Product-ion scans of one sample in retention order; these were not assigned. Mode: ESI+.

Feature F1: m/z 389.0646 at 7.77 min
| m/z | rel. int. |
|---|---|
| 116.968 | 23 |
| 195.036 | 100 |
| 371.055 | 19 |
| 389.066 | 6 |

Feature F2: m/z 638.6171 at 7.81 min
| m/z | rel. int. |
|---|---|
| 337.274 | 5 |
| 338.278 | 8 |
| 339.283 | 10 |
| 340.292 | 10 |
| 341.295 | 7 |
| 603.525 | 100 |
| 621.534 | 10 |

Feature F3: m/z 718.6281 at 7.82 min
| m/z | rel. int. |
|---|---|
| 100.113 | 100 |
| 184.073 | 92 |
| 320.198 | 5 |
| 322.221 | 6 |
| 577.516 | 7 |
| 658.479 | 55 |

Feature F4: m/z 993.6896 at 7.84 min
| m/z | rel. int. |
|---|---|
| 184.074 | 12 |
| 799.664 | 100 |
| 993.687 | 24 |

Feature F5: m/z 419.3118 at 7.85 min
| m/z | rel. int. |
|---|---|
| 71.089 | 8 |
| 127.156 | 2 |
| 149.024 | 33 |
| 314.991 | 32 |
| 384.317 | 23 |
| 419.309 | 100 |

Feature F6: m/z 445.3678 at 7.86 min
| m/z | rel. int. |
|---|---|
| 59.064 | 5 |
| 69.077 | 5 |
| 71.090 | 5 |
| 83.084 | 4 |
| 95.089 | 4 |
| 139.076 | 9 |
| 289.296 | 7 |
| 417.371 | 14 |
| 428.304 | 8 |
| 445.362 | 100 |

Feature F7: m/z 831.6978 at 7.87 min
| m/z | rel. int. |
|---|---|
| 184.073 | 26 |
| 773.639 | 100 |
| 831.689 | 82 |

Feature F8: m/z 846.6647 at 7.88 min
| m/z | rel. int. |
|---|---|
| 184.073 | 18 |
| 787.666 | 6 |
| 788.663 | 100 |
| 846.671 | 33 |

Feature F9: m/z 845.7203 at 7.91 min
| m/z | rel. int. |
|---|---|
| 184.073 | 17 |
| 787.664 | 100 |
| 845.713 | 13 |

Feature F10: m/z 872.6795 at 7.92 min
| m/z | rel. int. |
|---|---|
| 184.073 | 15 |
| 813.678 | 6 |
| 814.606 | 4 |
| 814.682 | 100 |

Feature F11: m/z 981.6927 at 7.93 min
| m/z | rel. int. |
|---|---|
| 184.073 | 12 |
| 787.666 | 100 |
| 981.691 | 24 |

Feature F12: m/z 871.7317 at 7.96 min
| m/z | rel. int. |
|---|---|
| 184.073 | 15 |
| 813.683 | 100 |
| 871.733 | 13 |

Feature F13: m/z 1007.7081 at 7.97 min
| m/z | rel. int. |
|---|---|
| 184.073 | 11 |
| 813.682 | 100 |
| 1007.709 | 21 |

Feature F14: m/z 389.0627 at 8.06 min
| m/z | rel. int. |
|---|---|
| 116.969 | 27 |
| 195.036 | 100 |
| 371.054 | 19 |
| 389.066 | 8 |

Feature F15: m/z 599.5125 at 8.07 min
| m/z | rel. int. |
|---|---|
| 59.062 | 19 |
| 195.032 | 2 |
| 564.516 | 19 |
| 599.508 | 100 |

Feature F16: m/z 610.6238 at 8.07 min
| m/z | rel. int. |
|---|---|
| 59.063 | 16 |
| 311.263 | 17 |
| 311.309 | 5 |
| 313.278 | 2 |
| 339.286 | 3 |
| 575.505 | 47 |
| 593.377 | 10 |
| 593.587 | 3 |
| 610.619 | 100 |

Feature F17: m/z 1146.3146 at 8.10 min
| m/z | rel. int. |
|---|---|
| 281.051 | 3 |
| 355.067 | 14 |
| 371.102 | 14 |
| 429.087 | 11 |
| 445.119 | 9 |
| 503.108 | 5 |
| 835.662 | 12 |
| 836.666 | 5 |
| 1111.276 | 6 |
| 1146.321 | 100 |

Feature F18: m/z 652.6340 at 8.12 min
| m/z | rel. int. |
|---|---|
| 59.063 | 17 |
| 355.284 | 11 |
| 379.282 | 5 |
| 407.314 | 11 |
| 547.475 | 11 |
| 575.497 | 5 |
| 603.526 | 4 |
| 617.553 | 12 |
| 634.608 | 12 |
| 652.635 | 100 |

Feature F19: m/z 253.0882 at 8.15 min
| m/z | rel. int. |
|---|---|
| 59.063 | 42 |
| 116.968 | 62 |
| 134.979 | 5 |
| 195.037 | 100 |
| 253.089 | 10 |

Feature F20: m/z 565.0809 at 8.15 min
| m/z | rel. int. |
|---|---|
| 195.035 | 20 |
| 310.999 | 5 |
| 329.007 | 13 |
| 371.055 | 100 |
| 565.081 | 9 |

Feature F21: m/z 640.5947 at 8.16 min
| m/z | rel. int. |
|---|---|
| 339.289 | 9 |
| 340.293 | 19 |
| 341.298 | 13 |
| 605.541 | 100 |
| 623.552 | 5 |

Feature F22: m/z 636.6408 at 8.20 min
| m/z | rel. int. |
|---|---|
| 59.063 | 17 |
| 193.202 | 8 |
| 264.270 | 5 |
| 337.266 | 6 |
| 578.591 | 4 |
| 600.595 | 4 |
| 601.515 | 24 |
| 618.595 | 7 |
| 618.616 | 16 |
| 636.639 | 100 |

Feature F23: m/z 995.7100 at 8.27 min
| m/z | rel. int. |
|---|---|
| 184.073 | 11 |
| 801.679 | 100 |
| 995.707 | 20 |

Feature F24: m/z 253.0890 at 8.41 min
| m/z | rel. int. |
|---|---|
| 59.063 | 39 |
| 116.968 | 58 |
| 134.978 | 4 |
| 195.036 | 100 |
| 253.089 | 11 |

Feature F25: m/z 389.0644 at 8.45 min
| m/z | rel. int. |
|---|---|
| 116.968 | 23 |
| 195.036 | 100 |
| 371.055 | 20 |
| 389.064 | 7 |

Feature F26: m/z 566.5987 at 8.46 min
| m/z | rel. int. |
|---|---|
| 59.063 | 24 |
| 116.971 | 4 |
| 195.033 | 12 |
| 328.341 | 3 |
| 372.062 | 17 |
| 476.311 | 14 |
| 549.554 | 24 |
| 550.615 | 16 |
| 550.632 | 18 |
| 566.597 | 100 |

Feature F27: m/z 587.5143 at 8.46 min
| m/z | rel. int. |
|---|---|
| 59.062 | 38 |
| 195.030 | 3 |
| 195.039 | 10 |
| 359.172 | 2 |
| 369.353 | 4 |
| 393.287 | 3 |
| 535.335 | 6 |
| 587.521 | 100 |

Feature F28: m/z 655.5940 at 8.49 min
| m/z | rel. int. |
|---|---|
| 59.064 | 25 |
| 264.270 | 34 |
| 355.281 | 22 |
| 356.292 | 20 |
| 381.294 | 22 |
| 382.304 | 41 |
| 384.319 | 37 |
| 550.495 | 46 |
| 619.603 | 16 |
| 637.630 | 100 |

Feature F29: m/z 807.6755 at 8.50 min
| m/z | rel. int. |
|---|---|
| 59.064 | 6 |
| 184.072 | 6 |
| 508.399 | 1 |
| 645.553 | 1 |
| 747.620 | 3 |
| 748.484 | 10 |
| 748.542 | 2 |
| 748.570 | 4 |
| 790.703 | 1 |
| 807.679 | 100 |

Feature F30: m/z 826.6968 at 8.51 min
| m/z | rel. int. |
|---|---|
| 184.073 | 57 |
| 493.387 | 9 |
| 654.615 | 13 |
| 768.569 | 4 |
| 778.606 | 23 |
| 808.707 | 7 |
| 815.697 | 100 |

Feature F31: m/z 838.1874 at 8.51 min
| m/z | rel. int. |
|---|---|
| 654.614 | 65 |
| 655.613 | 7 |
| 778.603 | 100 |
| 779.616 | 13 |
| 838.178 | 14 |

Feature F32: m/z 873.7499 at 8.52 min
| m/z | rel. int. |
|---|---|
| 184.073 | 12 |
| 815.693 | 100 |
| 873.739 | 14 |

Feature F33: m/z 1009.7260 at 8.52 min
| m/z | rel. int. |
|---|---|
| 184.075 | 11 |
| 815.697 | 100 |
| 1009.726 | 19 |

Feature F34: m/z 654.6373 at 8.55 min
| m/z | rel. int. |
|---|---|
| 355.286 | 7 |
| 381.300 | 20 |
| 383.314 | 15 |
| 409.334 | 9 |
| 495.460 | 5 |
| 549.485 | 22 |
| 618.603 | 11 |
| 619.570 | 6 |
| 636.628 | 37 |
| 654.635 | 100 |

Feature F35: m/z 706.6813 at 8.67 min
| m/z | rel. int. |
|---|---|
| 59.063 | 13 |
| 262.251 | 1 |
| 407.311 | 3 |
| 409.331 | 2 |
| 547.471 | 1 |
| 601.521 | 2 |
| 630.615 | 4 |
| 648.627 | 1 |
| 689.577 | 1 |
| 706.679 | 100 |

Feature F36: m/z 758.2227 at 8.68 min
| m/z | rel. int. |
|---|---|
| 184.074 | 8 |
| 221.084 | 3 |
| 281.050 | 12 |
| 299.062 | 2 |
| 341.018 | 6 |
| 355.067 | 3 |
| 415.031 | 5 |
| 429.087 | 8 |
| 503.108 | 11 |
| 758.215 | 100 |

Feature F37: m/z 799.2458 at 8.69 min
| m/z | rel. int. |
|---|---|
| 59.064 | 9 |
| 184.073 | 8 |
| 217.017 | 33 |
| 411.046 | 47 |
| 587.058 | 2 |
| 605.074 | 18 |
| 782.545 | 5 |
| 790.549 | 3 |
| 799.247 | 100 |

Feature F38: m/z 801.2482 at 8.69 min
| m/z | rel. int. |
|---|---|
| 59.063 | 11 |
| 184.072 | 79 |
| 195.037 | 11 |
| 219.174 | 7 |
| 783.665 | 15 |
| 799.143 | 9 |
| 801.242 | 100 |

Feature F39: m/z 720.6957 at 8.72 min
| m/z | rel. int. |
|---|---|
| 59.063 | 10 |
| 184.075 | 3 |
| 264.266 | 1 |
| 369.349 | 3 |
| 579.536 | 21 |
| 644.629 | 3 |
| 662.649 | 1 |
| 703.556 | 1 |
| 720.695 | 100 |

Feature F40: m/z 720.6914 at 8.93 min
| m/z | rel. int. |
|---|---|
| 59.062 | 19 |
| 369.353 | 70 |
| 423.356 | 5 |
| 461.365 | 7 |
| 561.466 | 5 |
| 579.538 | 54 |
| 621.636 | 13 |
| 685.463 | 9 |
| 703.574 | 15 |
| 720.695 | 100 |

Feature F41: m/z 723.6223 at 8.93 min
| m/z | rel. int. |
|---|---|
| 59.063 | 15 |
| 370.353 | 1 |
| 579.359 | 1 |
| 580.348 | 1 |
| 632.613 | 1 |
| 632.635 | 2 |
| 688.460 | 3 |
| 706.503 | 22 |
| 723.622 | 100 |

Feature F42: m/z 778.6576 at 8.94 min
| m/z | rel. int. |
|---|---|
| 221.048 | 8 |
| 473.328 | 16 |
| 491.340 | 13 |
| 547.468 | 12 |
| 575.500 | 16 |
| 672.620 | 10 |
| 743.616 | 80 |
| 760.656 | 8 |
| 761.627 | 6 |
| 778.656 | 100 |

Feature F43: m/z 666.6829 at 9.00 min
| m/z | rel. int. |
|---|---|
| 59.062 | 12 |
| 369.352 | 7 |
| 590.629 | 2 |
| 607.569 | 2 |
| 608.632 | 2 |
| 631.562 | 3 |
| 648.630 | 6 |
| 648.663 | 4 |
| 649.301 | 2 |
| 666.685 | 100 |

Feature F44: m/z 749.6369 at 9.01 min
| m/z | rel. int. |
|---|---|
| 59.062 | 10 |
| 264.267 | 22 |
| 614.623 | 11 |
| 632.632 | 100 |
| 650.642 | 25 |
| 749.634 | 98 |

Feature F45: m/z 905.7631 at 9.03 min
| m/z | rel. int. |
|---|---|
| 184.072 | 37 |
| 577.518 | 24 |
| 578.521 | 44 |
| 605.475 | 37 |
| 606.480 | 65 |
| 631.490 | 43 |
| 632.494 | 100 |
| 711.378 | 21 |
| 888.571 | 42 |
| 888.737 | 32 |

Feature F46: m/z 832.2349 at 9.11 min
| m/z | rel. int. |
|---|---|
| 184.073 | 3 |
| 221.084 | 3 |
| 281.051 | 6 |
| 341.015 | 3 |
| 355.069 | 21 |
| 415.034 | 2 |
| 429.087 | 4 |
| 503.107 | 4 |
| 577.127 | 2 |
| 832.238 | 100 |

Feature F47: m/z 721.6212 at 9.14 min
| m/z | rel. int. |
|---|---|
| 59.063 | 12 |
| 365.324 | 3 |
| 370.362 | 3 |
| 580.535 | 12 |
| 622.633 | 3 |
| 622.652 | 8 |
| 634.644 | 3 |
| 686.613 | 9 |
| 686.645 | 4 |
| 721.619 | 100 |

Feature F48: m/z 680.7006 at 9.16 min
| m/z | rel. int. |
|---|---|
| 59.062 | 9 |
| 369.355 | 30 |
| 495.264 | 24 |
| 551.330 | 31 |
| 607.391 | 31 |
| 635.661 | 5 |
| 645.564 | 10 |
| 663.454 | 100 |
| 680.702 | 52 |

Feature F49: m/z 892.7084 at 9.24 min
| m/z | rel. int. |
|---|---|
| 574.495 | 2 |
| 575.499 | 4 |
| 577.508 | 4 |
| 601.516 | 5 |
| 603.527 | 3 |
| 834.606 | 3 |
| 857.748 | 26 |
| 875.707 | 3 |
| 875.748 | 3 |
| 892.706 | 100 |

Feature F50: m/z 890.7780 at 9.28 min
| m/z | rel. int. |
|---|---|
| 573.486 | 27 |
| 575.504 | 16 |
| 577.517 | 12 |
| 591.488 | 6 |
| 599.503 | 19 |
| 601.519 | 25 |
| 603.530 | 7 |
| 855.742 | 100 |
| 873.751 | 6 |
| 890.774 | 88 |

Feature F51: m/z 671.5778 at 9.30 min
| m/z | rel. int. |
|---|---|
| 161.137 | 6 |
| 175.144 | 7 |
| 303.235 | 10 |
| 367.333 | 16 |
| 369.340 | 25 |
| 369.356 | 100 |
| 398.395 | 8 |
| 636.600 | 41 |
| 636.641 | 10 |
| 671.569 | 92 |

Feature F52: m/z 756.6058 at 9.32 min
| m/z | rel. int. |
|---|---|
| 184.073 | 2 |
| 337.240 | 12 |
| 355.253 | 6 |
| 397.290 | 2 |
| 415.299 | 1 |
| 696.587 | 31 |
| 754.207 | 2 |
| 756.605 | 100 |

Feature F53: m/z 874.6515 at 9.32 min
| m/z | rel. int. |
|---|---|
| 217.018 | 40 |
| 680.618 | 100 |
| 874.648 | 93 |

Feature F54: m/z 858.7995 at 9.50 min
| m/z | rel. int. |
|---|---|
| 195.036 | 14 |
| 547.471 | 100 |
| 549.486 | 43 |
| 573.486 | 6 |
| 575.503 | 31 |
| 599.503 | 5 |
| 601.517 | 5 |
| 823.685 | 5 |
| 841.691 | 30 |

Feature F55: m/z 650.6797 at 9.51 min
| m/z | rel. int. |
|---|---|
| 264.268 | 3 |
| 268.300 | 5 |
| 282.318 | 16 |
| 296.329 | 5 |
| 354.363 | 2 |
| 368.389 | 9 |
| 382.412 | 3 |
| 456.350 | 2 |
| 632.660 | 27 |
| 650.681 | 100 |

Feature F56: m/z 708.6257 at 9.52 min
| m/z | rel. int. |
|---|---|
| 277.213 | 5 |
| 295.226 | 9 |
| 369.350 | 63 |
| 411.358 | 13 |
| 651.213 | 15 |
| 667.213 | 6 |
| 667.244 | 51 |
| 673.588 | 20 |
| 673.634 | 6 |
| 708.621 | 100 |

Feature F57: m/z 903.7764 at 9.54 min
| m/z | rel. int. |
|---|---|
| 59.063 | 4 |
| 184.072 | 4 |
| 195.039 | 3 |
| 589.511 | 6 |
| 604.535 | 3 |
| 616.500 | 5 |
| 843.581 | 2 |
| 844.606 | 5 |
| 886.736 | 5 |
| 903.776 | 100 |

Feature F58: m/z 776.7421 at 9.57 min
| m/z | rel. int. |
|---|---|
| 477.392 | 16 |
| 479.410 | 38 |
| 503.408 | 23 |
| 505.433 | 17 |
| 519.442 | 16 |
| 531.444 | 14 |
| 573.477 | 15 |
| 575.503 | 100 |
| 758.741 | 14 |
| 776.750 | 38 |

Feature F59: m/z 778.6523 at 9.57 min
| m/z | rel. int. |
|---|---|
| 221.049 | 14 |
| 237.047 | 10 |
| 461.288 | 5 |
| 473.328 | 17 |
| 489.322 | 4 |
| 491.334 | 17 |
| 576.499 | 6 |
| 577.506 | 9 |
| 743.620 | 100 |
| 761.632 | 32 |

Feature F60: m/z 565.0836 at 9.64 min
| m/z | rel. int. |
|---|---|
| 195.034 | 20 |
| 310.996 | 6 |
| 329.007 | 14 |
| 371.054 | 100 |
| 565.081 | 11 |

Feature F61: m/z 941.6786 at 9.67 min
| m/z | rel. int. |
|---|---|
| 195.034 | 100 |
| 429.375 | 11 |
| 596.462 | 9 |
| 621.477 | 9 |
| 622.502 | 9 |
| 641.510 | 17 |
| 883.754 | 11 |
| 924.757 | 25 |
| 924.792 | 29 |
| 941.666 | 100 |

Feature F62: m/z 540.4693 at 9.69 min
| m/z | rel. int. |
|---|---|
| 128.058 | 4 |
| 185.129 | 4 |
| 195.037 | 33 |
| 253.107 | 5 |
| 327.202 | 4 |
| 403.323 | 16 |
| 522.304 | 12 |
| 523.362 | 10 |
| 523.417 | 10 |
| 540.471 | 100 |

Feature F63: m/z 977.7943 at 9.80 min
| m/z | rel. int. |
|---|---|
| 59.061 | 3 |
| 184.076 | 2 |
| 601.502 | 1 |
| 602.530 | 1 |
| 783.558 | 7 |
| 783.597 | 4 |
| 783.641 | 3 |
| 892.709 | 1 |
| 895.751 | 1 |
| 977.792 | 100 |

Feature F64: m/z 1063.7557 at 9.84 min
| m/z | rel. int. |
|---|---|
| 116.968 | 3 |
| 195.036 | 54 |
| 237.080 | 3 |
| 869.706 | 6 |
| 873.691 | 3 |
| 1019.624 | 3 |
| 1063.750 | 100 |

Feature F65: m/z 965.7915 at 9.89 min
| m/z | rel. int. |
|---|---|
| 88.076 | 3 |
| 429.372 | 18 |
| 445.376 | 4 |
| 573.487 | 4 |
| 601.493 | 6 |
| 771.584 | 3 |
| 771.648 | 42 |
| 847.664 | 9 |
| 948.781 | 5 |
| 965.792 | 100 |

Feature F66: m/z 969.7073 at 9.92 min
| m/z | rel. int. |
|---|---|
| 116.967 | 4 |
| 195.035 | 100 |
| 623.498 | 8 |
| 624.506 | 16 |
| 647.501 | 6 |
| 648.503 | 16 |
| 672.503 | 5 |
| 952.735 | 8 |
| 969.705 | 71 |

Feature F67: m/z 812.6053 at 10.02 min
| m/z | rel. int. |
|---|---|
| 184.074 | 16 |
| 523.471 | 1 |
| 536.482 | 1 |
| 537.523 | 1 |
| 551.511 | 1 |
| 809.994 | 1 |
| 812.617 | 100 |

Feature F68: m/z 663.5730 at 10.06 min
| m/z | rel. int. |
|---|---|
| 195.037 | 4 |
| 215.178 | 7 |
| 257.222 | 5 |
| 295.229 | 18 |
| 369.350 | 100 |
| 439.204 | 10 |
| 495.259 | 52 |
| 551.331 | 32 |
| 607.378 | 36 |
| 663.578 | 84 |

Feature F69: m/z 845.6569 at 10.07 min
| m/z | rel. int. |
|---|---|
| 547.471 | 59 |
| 548.475 | 100 |
| 549.486 | 56 |
| 550.490 | 100 |
| 571.471 | 36 |
| 572.475 | 77 |
| 573.487 | 41 |
| 574.491 | 87 |
| 600.507 | 67 |
| 828.714 | 81 |

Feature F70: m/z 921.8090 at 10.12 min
| m/z | rel. int. |
|---|---|
| 575.503 | 65 |
| 576.506 | 100 |
| 599.502 | 11 |
| 600.505 | 21 |
| 622.488 | 8 |
| 623.502 | 13 |
| 624.505 | 30 |
| 647.502 | 12 |
| 648.505 | 31 |
| 904.745 | 39 |

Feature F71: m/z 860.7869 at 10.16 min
| m/z | rel. int. |
|---|---|
| 561.487 | 51 |
| 562.493 | 80 |
| 563.494 | 100 |
| 564.505 | 28 |
| 565.507 | 32 |
| 587.496 | 23 |
| 600.505 | 44 |
| 601.510 | 64 |
| 603.524 | 23 |
| 843.732 | 81 |

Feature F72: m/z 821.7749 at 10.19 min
| m/z | rel. int. |
|---|---|
| 521.457 | 28 |
| 522.460 | 46 |
| 523.472 | 49 |
| 524.475 | 77 |
| 547.472 | 59 |
| 548.475 | 100 |
| 549.487 | 30 |
| 550.490 | 60 |
| 575.503 | 42 |
| 576.506 | 88 |

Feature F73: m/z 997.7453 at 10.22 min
| m/z | rel. int. |
|---|---|
| 116.967 | 5 |
| 143.120 | 4 |
| 195.036 | 100 |
| 937.740 | 5 |
| 997.736 | 86 |

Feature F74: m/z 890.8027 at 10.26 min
| m/z | rel. int. |
|---|---|
| 575.501 | 18 |
| 577.519 | 52 |
| 579.534 | 100 |
| 603.537 | 26 |
| 617.512 | 6 |
| 851.704 | 5 |
| 872.836 | 5 |
| 873.755 | 28 |

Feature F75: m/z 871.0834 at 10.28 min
| m/z | rel. int. |
|---|---|
| 549.484 | 85 |
| 551.502 | 38 |
| 571.471 | 30 |
| 573.488 | 67 |
| 575.504 | 75 |
| 577.518 | 28 |
| 597.487 | 100 |
| 599.502 | 55 |
| 603.537 | 31 |
| 853.728 | 80 |

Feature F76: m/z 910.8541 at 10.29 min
| m/z | rel. int. |
|---|---|
| 563.502 | 14 |
| 589.517 | 64 |
| 599.501 | 14 |
| 601.515 | 17 |
| 611.504 | 19 |
| 612.609 | 19 |
| 613.516 | 21 |
| 625.517 | 21 |
| 892.843 | 100 |
| 893.758 | 36 |

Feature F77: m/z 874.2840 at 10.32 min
| m/z | rel. int. |
|---|---|
| 573.487 | 15 |
| 574.491 | 32 |
| 575.503 | 51 |
| 576.507 | 100 |
| 577.515 | 23 |
| 578.522 | 32 |
| 599.503 | 31 |
| 600.507 | 80 |
| 602.521 | 17 |
| 856.747 | 35 |

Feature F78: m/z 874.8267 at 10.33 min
| m/z | rel. int. |
|---|---|
| 574.492 | 36 |
| 575.500 | 67 |
| 576.507 | 90 |
| 577.511 | 100 |
| 578.523 | 34 |
| 579.526 | 36 |
| 600.508 | 73 |
| 601.511 | 90 |
| 603.526 | 21 |
| 857.750 | 72 |

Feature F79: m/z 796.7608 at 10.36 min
| m/z | rel. int. |
|---|---|
| 523.472 | 100 |
| 551.505 | 48 |

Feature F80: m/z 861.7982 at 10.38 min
| m/z | rel. int. |
|---|---|
| 561.486 | 38 |
| 562.491 | 73 |
| 563.503 | 54 |
| 564.507 | 100 |
| 575.502 | 26 |
| 576.506 | 54 |
| 587.502 | 29 |
| 588.506 | 63 |
| 601.519 | 27 |
| 602.522 | 64 |

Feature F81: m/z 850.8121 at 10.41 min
| m/z | rel. int. |
|---|---|
| 549.488 | 20 |
| 550.492 | 58 |
| 551.496 | 66 |
| 552.507 | 42 |
| 553.510 | 42 |
| 575.504 | 31 |
| 576.507 | 91 |
| 577.510 | 100 |
| 578.523 | 37 |
| 579.526 | 42 |

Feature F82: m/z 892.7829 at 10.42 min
| m/z | rel. int. |
|---|---|
| 59.062 | 46 |
| 549.490 | 21 |
| 575.502 | 54 |
| 576.511 | 20 |
| 577.512 | 100 |
| 579.542 | 25 |
| 605.556 | 21 |
| 845.679 | 26 |
| 857.716 | 19 |
| 875.772 | 23 |

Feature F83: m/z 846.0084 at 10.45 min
| m/z | rel. int. |
|---|---|
| 252.265 | 14 |
| 313.274 | 21 |
| 369.367 | 14 |
| 546.566 | 100 |
| 548.502 | 24 |
| 550.478 | 17 |
| 572.566 | 29 |
| 572.580 | 22 |
| 787.589 | 99 |
| 828.817 | 31 |

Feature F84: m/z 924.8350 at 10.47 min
| m/z | rel. int. |
|---|---|
| 287.238 | 9 |
| 339.290 | 7 |
| 577.519 | 46 |
| 601.516 | 6 |
| 603.535 | 100 |
| 623.503 | 19 |
| 625.520 | 44 |
| 627.534 | 22 |
| 651.534 | 22 |
| 907.775 | 38 |

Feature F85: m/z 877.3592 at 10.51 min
| m/z | rel. int. |
|---|---|
| 575.501 | 23 |
| 576.507 | 71 |
| 577.512 | 100 |
| 578.521 | 70 |
| 579.525 | 72 |
| 601.517 | 17 |
| 602.523 | 67 |
| 603.526 | 92 |
| 604.532 | 15 |
| 859.762 | 17 |

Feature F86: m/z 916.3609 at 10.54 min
| m/z | rel. int. |
|---|---|
| 610.870 | 9 |
| 611.878 | 100 |
| 612.886 | 88 |
| 613.891 | 35 |

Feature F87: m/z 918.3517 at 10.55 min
| m/z | rel. int. |
|---|---|
| 612.885 | 12 |
| 613.891 | 99 |
| 614.896 | 11 |
| 918.352 | 100 |

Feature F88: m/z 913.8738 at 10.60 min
| m/z | rel. int. |
|---|---|
| 264.268 | 20 |
| 265.271 | 12 |
| 591.539 | 23 |
| 592.539 | 32 |
| 610.871 | 14 |
| 631.620 | 17 |
| 632.630 | 17 |
| 633.637 | 80 |
| 855.740 | 23 |
| 895.869 | 100 |

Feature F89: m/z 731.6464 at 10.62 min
| m/z | rel. int. |
|---|---|
| 59.063 | 100 |
| 184.070 | 66 |

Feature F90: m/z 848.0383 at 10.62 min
| m/z | rel. int. |
|---|---|
| 523.467 | 75 |
| 549.505 | 33 |
| 550.500 | 100 |
| 551.496 | 47 |
| 551.515 | 61 |
| 573.481 | 52 |
| 574.490 | 33 |
| 575.511 | 31 |
| 576.497 | 19 |
| 576.524 | 19 |

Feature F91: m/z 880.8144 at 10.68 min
| m/z | rel. int. |
|---|---|
| 577.516 | 3 |
| 578.521 | 9 |
| 579.524 | 19 |
| 580.530 | 23 |
| 581.533 | 13 |
| 604.539 | 4 |
| 605.541 | 11 |
| 606.544 | 14 |
| 607.546 | 10 |
| 880.815 | 100 |

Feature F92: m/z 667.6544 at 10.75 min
| m/z | rel. int. |
|---|---|
| 369.351 | 77 |
| 370.354 | 100 |

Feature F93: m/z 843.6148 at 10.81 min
| m/z | rel. int. |
|---|---|
| 195.036 | 100 |
| 369.352 | 5 |
| 785.589 | 5 |
| 843.614 | 20 |

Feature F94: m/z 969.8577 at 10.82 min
| m/z | rel. int. |
|---|---|
| 59.062 | 4 |
| 601.527 | 1 |
| 670.578 | 2 |
| 671.617 | 1 |
| 672.607 | 1 |
| 674.633 | 2 |
| 884.780 | 16 |
| 925.762 | 1 |
| 952.827 | 4 |
| 969.862 | 100 |

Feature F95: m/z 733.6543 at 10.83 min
| m/z | rel. int. |
|---|---|
| 59.063 | 24 |
| 184.073 | 13 |
| 733.664 | 100 |

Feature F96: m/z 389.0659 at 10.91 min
| m/z | rel. int. |
|---|---|
| 116.968 | 24 |
| 195.036 | 100 |
| 371.053 | 18 |

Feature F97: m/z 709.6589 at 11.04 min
| m/z | rel. int. |
|---|---|
| 59.063 | 53 |
| 195.035 | 6 |
| 613.907 | 5 |
| 674.435 | 9 |
| 691.432 | 5 |
| 692.393 | 5 |
| 692.471 | 5 |
| 709.656 | 100 |

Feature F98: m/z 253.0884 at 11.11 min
| m/z | rel. int. |
|---|---|
| 59.063 | 41 |
| 116.968 | 62 |
| 134.979 | 5 |
| 195.036 | 100 |
| 253.090 | 13 |

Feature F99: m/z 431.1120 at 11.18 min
| m/z | rel. int. |
|---|---|
| 116.968 | 13 |
| 195.035 | 62 |
| 237.083 | 100 |
| 431.108 | 8 |

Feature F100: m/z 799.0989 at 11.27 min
| m/z | rel. int. |
|---|---|
| 217.017 | 50 |
| 411.046 | 100 |
| 587.063 | 5 |
| 605.074 | 30 |
| 799.108 | 19 |

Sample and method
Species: Homo sapiens
Study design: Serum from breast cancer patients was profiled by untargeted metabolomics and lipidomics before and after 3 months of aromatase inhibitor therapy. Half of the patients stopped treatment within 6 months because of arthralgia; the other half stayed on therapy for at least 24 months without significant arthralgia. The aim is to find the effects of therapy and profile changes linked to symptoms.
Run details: time: baseline; treatment: before aromatase inhibitor therapy; clinical group: stopped therapy within 6 months due to arthralgia; method: positive mode; material: serum
Dataset: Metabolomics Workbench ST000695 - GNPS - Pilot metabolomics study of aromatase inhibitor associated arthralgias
